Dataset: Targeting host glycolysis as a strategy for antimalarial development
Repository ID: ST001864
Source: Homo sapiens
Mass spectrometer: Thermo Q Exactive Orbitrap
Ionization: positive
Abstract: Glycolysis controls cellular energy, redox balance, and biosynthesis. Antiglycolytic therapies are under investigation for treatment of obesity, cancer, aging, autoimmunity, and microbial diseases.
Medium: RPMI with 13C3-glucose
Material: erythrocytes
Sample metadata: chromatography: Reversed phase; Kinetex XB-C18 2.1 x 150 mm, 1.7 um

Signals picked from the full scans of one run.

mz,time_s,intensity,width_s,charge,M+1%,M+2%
185.984,132,1.6e5,18,-,-,-
142.098,132,7.0e4,3,-,-,-
107.951,133,1.2e5,18,-,-,-
120.024,133,9.3e4,20,-,-,-
153.956,133,8.9e4,16,-,-,-
117.960,133,8.7e4,11,-,-,-
147.055,133,6.7e4,7,-,-,-
176.972,133,2.2e5,26,-,-,-
241.216,133,7.2e4,7,-,-,-
101.108,133,7.2e4,17,-,-,-
149.021,133,6.7e4,8,-,-,-
154.967,133,6.4e4,16,-,-,-
142.967,133,5.8e4,4,-,-,-
158.003,134,8.7e4,12,-,-,-
261.144,134,6.5e4,6,-,-,-
181.159,134,6.5e4,19,-,-,-
171.102,134,1.0e5,15,-,-,-
156.065,134,7.8e4,8,-,-,-
148.116,135,6.7e4,18,-,-,-
103.059,135,5.9e4,5,-,-,-
85.041,136,7.6e4,13,-,-,-
131.113,136,7.1e4,16,-,-,-
233.113,137,1.2e5,6,-,-,-
131.070,137,4.8e4,8,-,-,-
132.077,138,9.6e4,9,-,-,-
121.084,138,9.5e4,4,-,-,-
156.138,138,7.1e4,16,-,-,-
326.056,138,2.2e5,13,-,-,-
129.055,138,8.5e4,17,-,-,-
147.076,139,1.1e5,25,-,-,-
152.128,139,7.1e4,17,-,-,-
392.287,139,6.9e4,15,-,-,-
170.081,139,6.8e4,10,-,-,-
151.937,140,9.6e4,27,-,-,-
131.086,140,7.6e4,16,-,-,-
108.081,140,6.1e4,9,-,-,-
143.118,140,9.0e4,32,-,-,-
157.061,140,6.5e4,15,-,-,-
183.113,140,6.1e4,10,-,-,-
142.098,142,7.2e4,10,-,-,-
